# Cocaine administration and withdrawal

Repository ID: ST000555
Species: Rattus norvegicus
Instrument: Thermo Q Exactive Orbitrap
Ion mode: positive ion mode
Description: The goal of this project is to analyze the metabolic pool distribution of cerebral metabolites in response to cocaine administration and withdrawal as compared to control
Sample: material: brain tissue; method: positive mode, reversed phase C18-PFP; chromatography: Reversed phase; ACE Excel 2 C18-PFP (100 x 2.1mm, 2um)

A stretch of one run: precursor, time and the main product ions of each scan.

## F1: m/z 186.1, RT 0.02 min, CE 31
(170.1, 98)
(169.1, 100)
(168.3, 50)
(167.1, 64)
(158.3, 5)
(157.2, 13)
(153.0, 4)
(151.2, 14)
(150.4, 5)
(149.2, 6)
(143.0, 20)
(140.1, 6)
(139.2, 12)
(138.2, 4)
(123.2, 27)
(120.1, 14)
(111.2, 4)
(110.1, 33)
(104.2, 10)
(95.2, 8)
(77.1, 7)

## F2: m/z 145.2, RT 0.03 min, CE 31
(127.0, 100)
(103.2, 4)
(102.1, 4)
(99.1, 19)
(98.3, 4)
(86.2, 4)
(85.1, 72)

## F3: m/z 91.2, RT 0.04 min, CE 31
(73.2, 100)
(72.5, 10)

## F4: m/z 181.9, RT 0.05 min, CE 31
(165.0, 3)
(164.1, 22)
(163.2, 16)
(162.1, 3)
(154.2, 8)
(136.2, 7)
(135.1, 45)
(134.1, 100)
(133.2, 49)

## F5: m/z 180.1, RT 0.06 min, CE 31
(163.1, 100)
(162.1, 46)
(161.1, 18)
(153.1, 3)
(152.1, 25)
(151.1, 14)
(145.2, 4)
(138.2, 4)
(137.2, 4)
(135.1, 18)
(134.2, 75)
(133.1, 56)
(132.3, 7)
(123.2, 4)
(105.2, 3)

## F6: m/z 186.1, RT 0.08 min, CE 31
(170.1, 92)
(169.1, 100)
(168.3, 41)
(167.1, 61)
(158.2, 3)
(157.1, 12)
(153.1, 4)
(151.2, 12)
(149.2, 5)
(143.1, 11)
(142.5, 3)
(140.1, 6)
(139.2, 13)
(138.2, 3)
(126.2, 4)
(125.2, 3)
(123.1, 26)
(120.1, 11)
(111.1, 4)
(110.1, 28)
(104.1, 9)
(95.1, 10)
(77.1, 6)

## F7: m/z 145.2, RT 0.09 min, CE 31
(127.1, 100)
(126.3, 6)
(103.2, 4)
(102.0, 3)
(99.1, 22)
(98.1, 4)
(86.1, 5)
(85.2, 71)

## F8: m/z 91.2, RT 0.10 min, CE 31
(73.1, 100)

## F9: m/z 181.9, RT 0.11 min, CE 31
(165.1, 4)
(164.0, 23)
(163.1, 13)
(162.0, 4)
(154.2, 8)
(153.1, 4)
(136.1, 6)
(135.1, 39)
(134.1, 100)
(133.2, 49)

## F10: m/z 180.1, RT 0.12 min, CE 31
(163.2, 100)
(162.1, 41)
(161.2, 12)
(153.2, 4)
(152.2, 19)
(151.0, 11)
(145.1, 3)
(138.1, 3)
(135.1, 19)
(134.2, 71)
(133.1, 55)
(132.2, 6)

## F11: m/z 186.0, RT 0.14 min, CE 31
(170.0, 100)
(169.0, 80)
(168.3, 34)
(167.1, 64)
(158.1, 4)
(157.1, 13)
(153.1, 3)
(151.0, 14)
(149.2, 5)
(143.0, 14)
(140.1, 7)
(139.1, 10)
(138.2, 4)
(125.2, 3)
(123.2, 19)
(120.0, 13)
(111.2, 4)
(110.1, 29)
(104.1, 9)
(95.2, 9)
(77.1, 7)

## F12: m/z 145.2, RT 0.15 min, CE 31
(127.1, 100)
(126.2, 6)
(103.2, 5)
(102.0, 4)
(99.1, 21)
(98.2, 5)
(86.2, 5)
(85.1, 73)

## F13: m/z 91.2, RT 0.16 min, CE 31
(73.1, 100)

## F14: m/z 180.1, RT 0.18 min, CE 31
(163.1, 100)
(162.0, 33)
(161.0, 15)
(152.1, 27)
(151.0, 14)
(144.9, 4)
(138.2, 4)
(137.2, 3)
(135.2, 18)
(134.1, 61)
(133.1, 54)
(132.2, 6)
(123.1, 4)
(105.0, 5)

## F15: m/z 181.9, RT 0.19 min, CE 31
(165.1, 3)
(164.0, 21)
(163.1, 11)
(162.0, 3)
(154.1, 9)
(153.2, 4)
(136.2, 6)
(135.1, 47)
(134.1, 100)
(133.1, 51)

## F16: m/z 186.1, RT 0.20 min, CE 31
(170.0, 99)
(169.0, 100)
(168.3, 42)
(167.1, 62)
(158.2, 4)
(157.1, 16)
(153.1, 3)
(151.2, 15)
(150.4, 3)
(149.2, 5)
(143.0, 20)
(140.1, 5)
(139.2, 13)
(138.1, 3)
(123.1, 23)
(120.2, 11)
(111.2, 4)
(110.1, 29)
(104.2, 10)
(95.1, 11)
(77.2, 6)

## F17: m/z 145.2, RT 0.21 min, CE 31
(127.0, 100)
(103.1, 5)
(102.1, 4)
(99.1, 19)
(98.3, 4)
(86.1, 4)
(85.1, 70)

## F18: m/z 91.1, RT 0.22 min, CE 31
(73.1, 100)
(72.3, 12)

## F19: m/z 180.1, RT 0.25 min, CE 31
(163.1, 100)
(162.1, 34)
(161.1, 10)
(153.1, 4)
(152.1, 19)
(151.1, 8)
(145.2, 3)
(135.2, 19)
(134.2, 70)
(133.1, 51)
(132.3, 7)
(123.2, 4)

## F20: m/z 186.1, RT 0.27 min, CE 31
(170.0, 86)
(169.1, 100)
(168.2, 38)
(167.1, 57)
(158.2, 4)
(157.1, 14)
(151.1, 16)
(149.1, 4)
(143.0, 17)
(140.2, 5)
(139.1, 12)
(125.2, 3)
(123.1, 26)
(120.1, 12)
(111.2, 4)
(110.1, 30)
(104.2, 9)
(95.1, 10)
(77.1, 6)

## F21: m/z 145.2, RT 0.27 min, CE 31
(127.1, 100)
(126.2, 4)
(103.2, 4)
(102.1, 4)
(99.1, 22)
(98.3, 4)
(86.1, 4)
(85.1, 74)

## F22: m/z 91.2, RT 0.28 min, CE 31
(73.1, 100)
(63.2, 4)

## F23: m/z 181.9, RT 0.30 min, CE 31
(165.1, 4)
(164.1, 21)
(163.2, 16)
(162.1, 4)
(154.2, 9)
(153.1, 5)
(136.1, 6)
(135.1, 45)
(134.2, 100)
(133.2, 48)

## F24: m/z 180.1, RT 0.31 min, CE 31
(163.2, 100)
(162.0, 32)
(161.1, 15)
(152.1, 20)
(151.0, 14)
(138.1, 4)
(137.1, 3)
(135.1, 14)
(134.1, 61)
(133.1, 53)
(132.1, 6)
(123.2, 3)
(105.1, 5)

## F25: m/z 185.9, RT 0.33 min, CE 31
(170.0, 100)
(169.1, 67)
(168.3, 35)
(167.1, 84)
(158.1, 6)
(157.1, 16)
(153.1, 4)
(151.1, 10)
(150.5, 4)
(149.1, 8)
(143.0, 19)
(140.2, 6)
(139.1, 16)
(138.2, 3)
(126.1, 3)
(125.1, 3)
(123.2, 19)
(120.1, 13)
(111.1, 6)
(110.1, 40)
(104.1, 10)
(95.1, 9)
(77.2, 7)

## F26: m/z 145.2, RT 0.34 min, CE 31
(127.1, 100)
(126.2, 5)
(103.2, 5)
(102.0, 3)
(99.1, 22)
(98.2, 5)
(86.2, 5)
(85.1, 80)

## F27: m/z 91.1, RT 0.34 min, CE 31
(73.1, 100)

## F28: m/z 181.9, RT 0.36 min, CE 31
(165.1, 3)
(164.1, 15)
(163.1, 13)
(162.1, 3)
(154.1, 6)
(153.0, 5)
(136.2, 5)
(135.1, 45)
(134.2, 100)
(133.1, 47)

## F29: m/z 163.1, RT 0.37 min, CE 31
(147.2, 4)
(146.0, 9)
(145.1, 18)
(144.1, 6)
(135.1, 4)
(134.0, 14)
(132.0, 25)
(131.0, 6)
(119.0, 6)
(118.0, 6)
(117.1, 14)
(107.1, 100)
(101.0, 8)
(89.1, 32)

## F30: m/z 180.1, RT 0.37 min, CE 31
(163.1, 100)
(162.1, 41)
(161.1, 13)
(152.2, 25)
(151.0, 17)
(147.0, 5)
(145.2, 4)
(138.2, 5)
(137.1, 4)
(135.1, 20)
(134.1, 71)
(133.1, 60)
(132.2, 5)
(123.0, 3)
(105.1, 5)

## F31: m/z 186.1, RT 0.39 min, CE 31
(170.0, 94)
(169.0, 100)
(168.3, 39)
(167.1, 60)
(158.2, 4)
(157.2, 13)
(153.2, 4)
(151.2, 14)
(150.4, 3)
(149.2, 6)
(142.9, 21)
(140.2, 7)
(139.2, 12)
(138.2, 3)
(126.2, 3)
(123.2, 28)
(120.1, 12)
(111.2, 5)
(110.1, 30)
(104.1, 10)
(97.2, 4)
(95.1, 9)
(77.1, 7)

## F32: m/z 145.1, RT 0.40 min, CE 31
(127.0, 100)
(103.2, 5)
(99.1, 19)
(98.2, 4)
(86.1, 6)
(85.1, 84)

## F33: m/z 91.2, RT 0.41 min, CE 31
(91.1, 3)
(73.2, 100)
(72.2, 12)

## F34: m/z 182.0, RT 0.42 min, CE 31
(165.1, 3)
(164.1, 15)
(163.1, 12)
(162.1, 4)
(154.1, 9)
(153.1, 4)
(136.2, 8)
(135.1, 44)
(134.1, 100)
(133.2, 51)

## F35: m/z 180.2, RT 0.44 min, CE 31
(163.2, 100)
(162.1, 32)
(161.1, 13)
(152.1, 24)
(151.0, 9)
(145.2, 3)
(138.1, 4)
(135.2, 21)
(134.1, 77)
(133.1, 53)
(132.3, 6)

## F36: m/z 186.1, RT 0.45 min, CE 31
(170.1, 70)
(169.0, 100)
(168.3, 38)
(167.1, 61)
(158.2, 4)
(157.1, 13)
(153.0, 4)
(151.2, 13)
(150.6, 3)
(149.2, 5)
(142.9, 14)
(140.1, 6)
(139.1, 10)
(123.1, 23)
(120.1, 10)
(111.2, 4)
(110.1, 34)
(104.1, 8)
(95.1, 8)
(77.1, 6)

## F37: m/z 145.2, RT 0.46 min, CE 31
(127.0, 100)
(103.1, 6)
(99.1, 19)
(86.2, 6)
(85.1, 85)

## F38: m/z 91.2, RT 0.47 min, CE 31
(91.2, 4)
(73.1, 100)
(59.1, 6)

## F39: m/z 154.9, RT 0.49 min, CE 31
(145.7, 4)
(138.1, 6)
(137.1, 100)
(136.0, 33)
(127.1, 11)
(126.1, 9)
(123.0, 9)
(122.2, 18)
(121.3, 4)
(119.2, 4)
(113.2, 7)
(112.2, 6)
(111.1, 7)
(110.2, 14)
(109.1, 45)
(108.2, 8)
(99.1, 6)
(97.2, 5)
(95.2, 18)
(93.2, 26)

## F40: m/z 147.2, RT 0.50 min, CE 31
(130.2, 11)
(129.1, 100)
(112.1, 12)
(75.2, 26)
(73.2, 3)
(72.2, 52)
(58.2, 3)

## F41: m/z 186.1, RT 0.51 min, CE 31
(170.0, 89)
(169.1, 100)
(168.2, 33)
(167.1, 63)
(158.2, 5)
(157.1, 15)
(153.1, 4)
(151.1, 12)
(150.4, 3)
(149.2, 4)
(143.1, 13)
(142.5, 4)
(140.2, 7)
(139.2, 10)
(138.2, 5)
(123.2, 24)
(120.0, 12)
(111.2, 5)
(110.1, 34)
(104.1, 8)
(95.0, 9)
(77.1, 6)

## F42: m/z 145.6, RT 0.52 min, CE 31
(136.8, 3)
(129.2, 100)
(127.1, 9)
(112.2, 13)
(85.1, 6)
(75.1, 24)
(72.1, 47)
(58.1, 3)

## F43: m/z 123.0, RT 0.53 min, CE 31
(123.2, 6)
(105.0, 3)
(95.2, 32)
(94.1, 4)
(81.2, 100)
(79.1, 6)
(67.2, 9)
(57.2, 11)

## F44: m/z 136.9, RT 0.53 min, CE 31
(128.0, 11)
(119.0, 54)
(118.0, 100)
(117.1, 15)
(115.8, 3)
(112.8, 5)
(109.2, 33)
(108.2, 30)
(107.0, 6)
(105.1, 8)
(104.1, 23)
(102.9, 5)
(95.2, 21)
(94.4, 8)
(92.9, 46)
(91.0, 25)
(90.0, 5)
(89.1, 4)
(81.2, 8)
(57.1, 3)

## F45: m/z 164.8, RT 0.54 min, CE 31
(164.9, 11)
(150.1, 6)
(149.2, 3)
(147.0, 77)
(146.0, 71)
(137.1, 13)
(136.0, 17)
(135.0, 4)
(134.0, 51)
(133.0, 25)
(132.0, 100)
(131.3, 12)
(123.2, 13)
(122.1, 4)
(121.1, 23)
(120.1, 5)
(119.1, 10)
(118.1, 33)
(117.1, 5)
(109.2, 3)
(108.2, 6)
(107.3, 4)
(105.3, 3)

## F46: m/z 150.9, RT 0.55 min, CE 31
(132.9, 100)
(123.1, 7)
(109.1, 8)
(107.1, 32)
(93.2, 3)

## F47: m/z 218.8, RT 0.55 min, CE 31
(218.8, 5)
(200.9, 100)

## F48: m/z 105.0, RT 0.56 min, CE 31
(87.1, 100)

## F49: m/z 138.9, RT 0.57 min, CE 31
(130.6, 3)
(129.7, 26)
(127.1, 6)
(122.1, 9)
(121.0, 100)
(112.1, 5)
(111.1, 20)
(110.1, 7)
(109.0, 17)
(97.2, 10)
(96.1, 3)
(95.2, 23)
(94.1, 3)
(93.0, 17)
(83.2, 6)
(82.3, 3)
(81.2, 7)

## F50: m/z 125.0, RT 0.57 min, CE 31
(125.2, 9)
(115.3, 100)
(107.1, 8)
(106.1, 6)
(103.0, 6)
(98.2, 6)
(97.1, 16)
(96.3, 9)
(95.2, 5)
(93.1, 6)
(85.1, 20)
(84.2, 5)
(82.2, 11)
(81.2, 15)
(80.2, 3)
(69.2, 4)
(58.2, 4)

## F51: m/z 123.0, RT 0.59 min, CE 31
(123.0, 52)
(106.4, 3)
(105.0, 28)
(103.5, 5)
(100.0, 7)
(95.2, 52)
(94.2, 14)
(81.2, 100)
(79.1, 25)
(67.1, 19)
(57.3, 10)
